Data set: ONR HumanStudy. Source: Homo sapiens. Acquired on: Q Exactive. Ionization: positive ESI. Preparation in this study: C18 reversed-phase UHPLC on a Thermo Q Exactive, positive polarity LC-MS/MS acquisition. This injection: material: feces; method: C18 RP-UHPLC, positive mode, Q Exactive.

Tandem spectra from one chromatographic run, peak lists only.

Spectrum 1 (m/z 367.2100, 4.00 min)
# M/Z	Rel. Int.
67.0544	103
81.0699	154
85.0648	96
93.0698	157
95.0489	112
95.0854	188
97.0647	96
99.0439	240
99.0812	89
107.0854	160
109.0649	113
111.0804	120
119.0856	89
123.0804	131
125.0961	183
133.1012	144
135.0804	108
139.1116	113
149.0980	96
151.1113	95
349.2053	102
367.2150	1000

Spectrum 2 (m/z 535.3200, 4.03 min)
# M/Z	Rel. Int.
59.0500	368
85.0656	418
93.0699	428
95.0500	471
95.0854	569
99.0440	559
107.0855	615
109.0647	651
109.1012	482
123.0820	475
125.0610	373
125.0961	1000
133.1011	411
135.0805	633
137.0599	470
149.0979	500
153.0907	399
161.0965	428
165.0927	371
177.0548	495
227.1272	417
309.1722	447

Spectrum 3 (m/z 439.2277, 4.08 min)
# M/Z	Rel. Int.
67.0549	466
71.0495	594
81.0700	856
93.0698	726
95.0492	514
95.0855	991
107.0854	832
109.0647	644
109.1022	406
111.0803	579
121.1012	623
123.0804	544
125.0613	413
125.0961	1000
133.1030	429
135.0821	486
149.0961	730
161.0979	445
163.1115	496
165.0928	484
167.1087	406
209.1192	423

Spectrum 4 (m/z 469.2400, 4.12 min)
# M/Z	Rel. Int.
81.0699	569
93.0700	575
95.0854	661
97.1010	433
99.0440	783
107.0854	668
109.0648	499
109.1022	496
111.0805	423
119.0856	445
121.1011	456
123.0803	595
125.0597	389
125.0962	1000
127.0752	384
133.1013	568
153.0909	414
161.0960	384
163.1113	432
183.1015	414
211.0936	392
225.1096	516

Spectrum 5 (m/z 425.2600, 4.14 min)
# M/Z	Rel. Int.
81.0699	214
83.0492	154
85.0648	130
93.0698	204
95.0491	144
95.0855	222
97.0646	130
99.0439	243
107.0855	277
109.0649	212
109.1010	137
111.0805	170
119.0856	142
121.1009	142
123.0804	180
125.0962	247
127.1119	140
133.1013	158
135.0804	145
149.0959	123
151.1116	129
425.2549	1000

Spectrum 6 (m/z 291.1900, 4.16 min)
# M/Z	Rel. Int.
67.0545	408
79.0543	490
81.0699	947
93.0698	640
95.0853	713
105.0697	538
107.0489	430
107.0854	722
109.0647	392
109.1011	399
119.0855	761
121.1011	437
125.0963	401
131.0872	523
135.0804	643
145.1011	625
147.0805	571
149.0961	549
163.1117	630
242.2471	1000
273.1844	798
275.2039	736

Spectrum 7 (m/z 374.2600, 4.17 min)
# M/Z	Rel. Int.
81.0699	742
93.0697	701
95.0855	799
97.0646	607
99.0803	558
107.0853	576
109.1011	590
111.0804	665
121.1011	489
123.0804	876
125.0961	829
137.0961	488
139.0755	697
141.0909	1000
153.0910	528
167.0700	562
171.1035	465
173.1193	544
183.1016	854
203.1275	479
289.1786	552
339.2161	504

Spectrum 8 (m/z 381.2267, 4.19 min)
# M/Z	Rel. Int.
81.0699	64
93.0698	68
95.0491	50
95.0854	105
99.0449	68
107.0855	87
109.0659	76
109.1011	65
119.0869	59
121.0650	50
121.1025	61
123.0818	70
125.0963	96
135.0803	49
149.0980	73
153.0913	50
163.0753	128
193.1251	58
291.1937	54
363.2209	66
365.2341	56
381.2312	1000

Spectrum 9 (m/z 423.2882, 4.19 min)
# M/Z	Rel. Int.
81.0698	29
93.0698	25
95.0854	39
99.0440	26
107.0854	26
109.0650	21
109.1012	28
121.1011	21
123.0801	28
125.0961	33
127.1117	21
135.0801	20
153.0909	22
177.0549	23
183.1745	21
240.2318	1000
241.2351	202
423.2882	64

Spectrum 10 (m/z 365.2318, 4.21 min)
# M/Z	Rel. Int.
67.0545	71
71.0857	82
81.0699	145
85.0648	86
93.0698	107
95.0853	113
99.0440	100
99.0803	103
107.0855	96
109.0649	89
109.1012	101
119.0859	97
121.1024	70
123.0805	76
125.0961	105
131.0871	69
133.1030	93
135.0803	81
137.0963	71
149.0962	93
163.1119	71
365.2359	1000

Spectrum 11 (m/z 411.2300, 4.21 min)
# M/Z	Rel. Int.
71.0494	103
81.0699	142
93.0698	127
95.0852	121
97.0648	86
99.0439	149
107.0855	138
109.0647	139
109.1012	118
111.0805	83
119.0855	87
121.1025	93
123.0803	161
125.0960	164
127.0755	82
133.1013	98
149.0960	106
153.0929	87
209.1196	98
253.1449	113
269.1348	182
411.2361	1000

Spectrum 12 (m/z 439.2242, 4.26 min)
# M/Z	Rel. Int.
81.0700	582
93.0708	597
95.0500	471
95.0854	616
97.1012	519
99.0439	533
107.0854	772
109.0660	562
109.1013	721
111.0804	589
121.1026	417
123.0806	566
125.0963	1000
133.1012	854
135.0821	512
137.0978	410
149.0963	511
151.1119	515
153.0907	514
163.1141	416
167.0704	521
183.1040	394

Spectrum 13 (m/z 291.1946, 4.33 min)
# M/Z	Rel. Int.
67.0550	558
71.0856	569
79.0543	445
81.0699	1000
83.0856	427
85.0647	448
93.0698	529
95.0491	478
95.0855	678
99.0440	532
99.0804	553
107.0855	776
109.1023	501
119.0857	470
121.1026	625
123.0805	448
137.0964	477
149.0979	522
151.1113	506
163.1116	442
273.1863	766
275.2043	434

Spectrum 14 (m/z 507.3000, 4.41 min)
# M/Z	Rel. Int.
81.0700	424
93.0700	304
95.0491	321
95.0856	395
97.1019	262
99.0440	385
107.0854	381
109.0647	416
109.1012	418
121.1012	336
123.0817	337
125.0961	543
127.0768	242
127.1132	256
133.1013	386
135.0804	288
149.0965	311
151.1133	253
153.0927	236
165.0930	245
447.3555	231
507.3000	1000

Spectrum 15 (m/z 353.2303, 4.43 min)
# M/Z	Rel. Int.
71.0856	547
81.0700	859
93.0697	986
95.0853	1000
97.0649	517
99.0449	468
99.0807	542
107.0855	950
109.0649	539
109.1015	690
111.0815	475
119.0867	469
121.1012	679
123.0805	772
125.0977	791
133.1012	546
135.0805	549
137.0979	466
149.0961	492
151.1120	577
153.0910	534
308.9046	534

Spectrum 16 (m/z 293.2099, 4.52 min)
# M/Z	Rel. Int.
67.0544	581
71.0857	869
79.0542	426
81.0699	744
83.0854	413
93.0698	762
95.0489	410
95.0854	700
99.0803	656
107.0854	513
109.1010	485
119.0854	488
121.1010	412
133.1012	574
149.0960	419
151.1116	915
159.1164	404
161.0959	596
163.1114	708
177.1272	675
179.1065	1000
275.1993	836

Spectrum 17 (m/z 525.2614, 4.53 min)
# M/Z	Rel. Int.
59.0499	389
71.0499	374
81.0699	479
83.0499	410
93.0698	525
95.0855	563
99.0438	532
107.0854	746
109.0650	462
109.1013	449
111.0805	599
121.1013	494
123.0803	499
125.0960	1000
127.1119	587
133.1011	441
143.1084	418
147.1185	401
149.0958	592
153.0907	584
155.1063	445
287.2035	359

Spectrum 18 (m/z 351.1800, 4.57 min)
# M/Z	Rel. Int.
67.0544	44
69.0700	40
71.0858	50
81.0699	71
93.0697	66
95.0853	80
97.0656	48
99.0438	45
99.0804	54
105.0700	38
107.0855	58
109.1013	43
121.1015	41
123.0808	40
125.0960	46
133.1010	40
135.0804	38
145.1013	43
149.0980	40
291.1949	38
333.2054	38
351.1826	1000

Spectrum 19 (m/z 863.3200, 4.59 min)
# M/Z	Rel. Int.
117.0348	36
121.0660	21
133.0299	26
137.0598	248
145.0283	396
146.0334	38
149.0619	29
151.0751	67
161.0619	26
163.0775	36
175.0778	48
177.0331	31
177.0545	1000
178.0605	96
189.0910	42
203.1099	53
247.0638	30
285.1117	40
351.1651	26
447.3539	27

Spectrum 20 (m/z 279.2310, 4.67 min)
# M/Z	Rel. Int.
67.0545	603
69.0701	222
71.0858	383
81.0699	1000
83.0856	162
93.0698	244
95.0854	918
99.0803	354
105.0700	150
107.0853	210
109.0658	146
109.1011	452
119.0854	146
121.1013	229
123.1167	251
133.1010	147
135.1169	240
137.1327	157
147.1168	252
149.0233	255
149.1326	165
204.0433	179

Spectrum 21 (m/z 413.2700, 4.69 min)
# M/Z	Rel. Int.
81.0700	909
83.0857	501
93.0698	675
95.0854	799
97.1011	740
99.0439	783
99.0806	479
105.0701	436
107.0867	637
109.0661	430
109.1010	579
119.0869	762
121.1012	503
123.0820	545
125.0963	1000
133.1011	778
135.0804	528
145.1012	460
147.1170	525
153.0930	453
193.1225	475
209.1171	676

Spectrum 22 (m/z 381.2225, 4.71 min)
# M/Z	Rel. Int.
81.0700	655
83.0862	454
85.0647	529
93.0698	845
95.0854	1000
97.1020	471
99.0440	477
99.0805	478
107.0856	808
109.1012	878
121.1011	517
123.0819	538
125.0962	992
133.1012	694
139.1118	535
147.1185	456
149.0979	481
151.1136	535
163.0752	452
165.0910	477
193.1224	514
209.1188	452

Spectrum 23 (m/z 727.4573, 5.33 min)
# M/Z	Rel. Int.
81.0699	83
89.0596	83
93.0698	62
95.0855	89
97.0656	51
97.1011	59
99.0440	68
107.0855	86
109.0658	52
109.1011	85
119.0866	48
121.1009	66
123.0805	73
125.0962	118
133.1028	50
149.0981	52
153.0910	55
155.0679	63
184.0734	66
199.0945	70
227.1306	101
727.4596	1000

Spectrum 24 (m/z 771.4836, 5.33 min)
# M/Z	Rel. Int.
67.0550	133
81.0706	238
85.0648	146
89.0596	237
93.0697	184
95.0490	147
95.0853	231
97.1012	136
99.0442	144
99.0813	132
107.0854	309
109.0648	152
109.1011	170
121.1026	194
123.0807	163
125.0961	320
133.1012	150
151.1115	136
153.0909	164
184.0733	171
227.1305	243
771.4849	1000

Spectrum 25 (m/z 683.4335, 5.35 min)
# M/Z	Rel. Int.
71.0857	50
81.0699	73
83.0856	47
89.0597	46
93.0697	63
95.0490	62
95.0853	87
97.1011	60
99.0805	50
107.0854	96
109.1011	87
111.0808	50
121.1010	64
123.0805	63
125.0960	117
133.1028	51
137.0963	50
151.1117	54
153.0907	47
155.0683	51
184.0731	60
683.4330	1000

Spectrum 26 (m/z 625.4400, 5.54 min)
# M/Z	Rel. Int.
67.0545	395
71.0857	458
81.0699	871
89.0595	446
93.0697	740
95.0854	1000
99.0439	503
105.0698	383
107.0854	716
109.0647	419
109.1011	780
111.0802	390
119.0854	501
121.1011	590
123.0805	403
125.0960	657
133.1012	478
145.1013	422
147.1168	389
149.0961	563
183.1018	498
447.3471	450

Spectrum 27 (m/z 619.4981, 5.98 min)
# M/Z	Rel. Int.
59.0499	34
73.0285	58
81.0707	34
83.0861	28
89.0603	27
95.0859	26
333.1714	31
334.1742	27
335.1819	145
336.1889	28
337.2398	42
339.2501	1000
340.2536	204
363.2199	45
619.4962	710

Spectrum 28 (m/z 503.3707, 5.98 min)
# M/Z	Rel. Int.
89.0595	24
95.0860	12
133.0876	18
219.0690	21
219.0989	597
220.1020	78
233.1144	336
234.1180	50
249.1492	20
319.1492	13
375.2087	37
431.2789	16
503.3706	1000

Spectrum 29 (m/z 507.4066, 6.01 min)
# M/Z	Rel. Int.
57.0707	38
59.0607	61
60.0451	38
71.0862	43
73.0650	71
81.0705	39
89.0603	28
223.1093	55
223.1302	1000
224.1335	143
427.3466	34
477.3626	29
507.4112	273

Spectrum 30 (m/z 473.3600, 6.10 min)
# M/Z	Rel. Int.
57.0564	18
60.0011	20
103.9084	21
107.0864	24
191.1042	483
204.1721	24
217.1211	29
251.0527	25
307.1120	54
363.1760	37
413.3424	164
473.3601	1000
